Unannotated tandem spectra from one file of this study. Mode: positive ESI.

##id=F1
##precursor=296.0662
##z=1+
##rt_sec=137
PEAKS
72.072 , 6.7
86.086 , 44.3
104.096 , 100.0
115.046 , 10.2
137.044 , 8.2
150.042 , 9.2
164.919 , 8.7
170.035 , 8.0
210.028 , 7.0
236.978 , 20.7

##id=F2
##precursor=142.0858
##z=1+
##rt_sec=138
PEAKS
43.047 , 5.0
54.027 , 11.5
55.047 , 6.9
68.043 , 9.3
69.050 , 7.0
70.057 , 100.0
81.050 , 5.3
84.072 , 5.3
96.072 , 33.8
97.079 , 7.4

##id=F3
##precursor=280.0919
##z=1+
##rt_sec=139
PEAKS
60.073 , 7.9
86.088 , 60.6
104.098 , 79.6
113.013 , 9.4
121.055 , 15.8
148.068 , 11.5
176.025 , 9.4
176.977 , 7.1
216.110 , 20.6
221.007 , 100.0

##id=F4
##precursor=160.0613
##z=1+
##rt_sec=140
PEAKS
42.028 , 51.9
45.028 , 34.7
55.047 , 29.8
56.042 , 87.5
60.037 , 26.4
60.074 , 26.1
74.052 , 50.5
86.051 , 100.0
101.051 , 28.9
102.046 , 19.3

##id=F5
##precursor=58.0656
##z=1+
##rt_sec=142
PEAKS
41.032 , 58.4
42.029 , 91.4
43.036 , 100.0

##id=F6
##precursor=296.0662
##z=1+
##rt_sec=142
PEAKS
84.071 , 4.3
86.088 , 16.4
87.091 , 3.9
104.098 , 100.0
135.016 , 5.1
138.046 , 5.2
165.016 , 5.0
210.029 , 4.9
236.979 , 20.1
266.101 , 3.4

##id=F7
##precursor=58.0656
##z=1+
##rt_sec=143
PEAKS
41.032 , 72.3
42.027 , 40.1
43.035 , 100.0

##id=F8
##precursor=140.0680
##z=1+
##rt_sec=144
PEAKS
42.027 , 18.4
53.032 , 34.4
55.048 , 63.9
56.958 , 39.2
68.042 , 45.6
69.062 , 58.4
81.048 , 49.1
94.057 , 16.7
96.070 , 100.0
138.120 , 22.5

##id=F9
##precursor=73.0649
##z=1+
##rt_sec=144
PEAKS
40.021 , 24.0
41.021 , 19.8
43.012 , 99.2
44.043 , 25.4
44.974 , 62.5
45.028 , 70.6
55.011 , 41.4
55.048 , 100.0
57.051 , 63.4
58.035 , 52.1

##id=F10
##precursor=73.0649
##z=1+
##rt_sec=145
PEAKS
42.028 , 33.0
43.012 , 65.6
43.026 , 13.7
44.973 , 27.5
44.991 , 29.6
45.028 , 100.0
55.011 , 53.4
55.047 , 50.5
58.034 , 28.2
58.054 , 32.9

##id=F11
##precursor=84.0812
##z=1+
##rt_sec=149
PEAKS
41.036 , 11.1
42.031 , 9.9
43.038 , 4.2
54.030 , 3.2
55.051 , 11.4
56.046 , 100.0
65.036 , 3.8
69.053 , 6.0

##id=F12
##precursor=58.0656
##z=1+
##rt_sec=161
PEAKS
41.040 , 38.7
42.034 , 100.0
43.042 , 72.9
58.066 , 51.7

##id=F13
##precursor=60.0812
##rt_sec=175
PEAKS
42.034 , 18.5
43.018 , 34.6
44.050 , 100.0
45.058 , 17.9
60.081 , 14.2

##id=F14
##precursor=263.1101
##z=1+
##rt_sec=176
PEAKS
67.053 , 14.4
84.078 , 17.1
86.005 , 20.1
118.995 , 19.6
128.948 , 15.7
132.010 , 19.0
146.023 , 18.7
175.145 , 15.3
218.078 , 16.8
263.110 , 100.0

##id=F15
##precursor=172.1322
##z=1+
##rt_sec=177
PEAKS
55.055 , 81.1
69.070 , 71.8
70.066 , 76.9
72.081 , 67.7
84.062 , 51.1
94.065 , 44.1
97.088 , 41.1
126.128 , 100.0
154.122 , 77.3
172.131 , 77.8

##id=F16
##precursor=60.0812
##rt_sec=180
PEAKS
42.034 , 20.9
43.018 , 21.8
44.050 , 100.0
45.058 , 39.8
60.081 , 20.4

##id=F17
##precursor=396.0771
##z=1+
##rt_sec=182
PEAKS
140.068 , 10.7
173.060 , 3.8
176.065 , 100.0
177.067 , 5.3
191.039 , 4.0
218.074 , 6.8
239.114 , 4.4
248.085 , 21.5
258.107 , 6.6
338.118 , 17.7

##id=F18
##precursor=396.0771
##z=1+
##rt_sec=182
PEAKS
167.092 , 3.5
176.064 , 100.0
177.069 , 3.4
218.074 , 3.7
234.023 , 9.4
234.045 , 5.2
239.110 , 3.9
248.086 , 21.2
316.058 , 3.7
338.117 , 24.3

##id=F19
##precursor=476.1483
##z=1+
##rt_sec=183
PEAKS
64.978 , 5.5
132.101 , 7.4
161.017 , 19.2
176.066 , 100.0
248.083 , 24.8
270.069 , 7.1
314.094 , 31.4
324.076 , 7.3
331.047 , 7.1
338.118 , 53.3

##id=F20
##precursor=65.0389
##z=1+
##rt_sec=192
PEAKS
44.012 , 5.5
63.024 , 66.2
65.038 , 100.0

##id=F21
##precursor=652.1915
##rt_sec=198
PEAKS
225.119 , 4.2
276.145 , 4.3
280.090 , 5.3
315.083 , 4.3
324.076 , 6.4
329.142 , 15.5
338.116 , 16.6
359.042 , 100.0
360.041 , 17.3
491.194 , 31.1

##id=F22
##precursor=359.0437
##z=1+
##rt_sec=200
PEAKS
138.052 , 8.7
199.989 , 12.7
201.033 , 6.3
204.023 , 11.5
207.011 , 8.6
227.012 , 8.1
269.047 , 100.0
301.033 , 13.1
314.169 , 6.5
359.041 , 79.1

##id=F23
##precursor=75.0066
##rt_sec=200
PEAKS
41.038 , 5.0
43.006 , 16.6
43.044 , 13.6
46.573 , 4.1
46.976 , 100.0
48.992 , 23.7
49.988 , 28.4
58.995 , 18.5
59.984 , 45.8
75.006 , 34.5

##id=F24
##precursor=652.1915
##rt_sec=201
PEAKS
176.065 , 7.2
270.068 , 3.6
324.079 , 5.8
329.144 , 8.5
338.117 , 31.4
359.042 , 100.0
360.047 , 7.3
401.157 , 7.8
491.196 , 16.9
563.211 , 3.8

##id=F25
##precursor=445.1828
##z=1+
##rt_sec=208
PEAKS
137.045 , 100.0
138.044 , 3.8
160.075 , 33.9
177.099 , 11.0

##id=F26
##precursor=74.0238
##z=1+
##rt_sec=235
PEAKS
45.033 , 31.6
46.066 , 31.4
54.042 , 100.0
56.051 , 45.5

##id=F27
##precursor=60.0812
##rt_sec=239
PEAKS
42.034 , 14.0
44.050 , 100.0
45.058 , 51.4
60.082 , 39.9

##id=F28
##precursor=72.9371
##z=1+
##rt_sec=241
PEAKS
40.027 , 11.6
42.034 , 100.0
44.980 , 11.9
55.055 , 59.7
55.935 , 62.5
56.051 , 16.3
56.966 , 12.2
57.058 , 91.1
58.061 , 31.2
72.938 , 72.0

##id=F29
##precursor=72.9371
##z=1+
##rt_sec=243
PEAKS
42.035 , 57.4
44.050 , 11.4
44.980 , 7.4
44.997 , 9.6
55.019 , 7.6
55.055 , 75.8
55.935 , 21.9
56.050 , 62.8
57.058 , 100.0
72.937 , 42.3

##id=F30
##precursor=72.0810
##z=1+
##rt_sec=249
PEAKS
42.024 , 69.0
42.103 , 3.1
43.032 , 6.5
44.040 , 21.8
53.026 , 3.1
55.044 , 50.5
56.039 , 72.7
57.047 , 100.0
57.176 , 4.2

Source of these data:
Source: Homo sapiens
Mass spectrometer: 6545 Q-TOF LC/MS
Data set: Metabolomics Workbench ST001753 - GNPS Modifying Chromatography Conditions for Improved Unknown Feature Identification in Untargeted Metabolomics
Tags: GNPS
MassIVE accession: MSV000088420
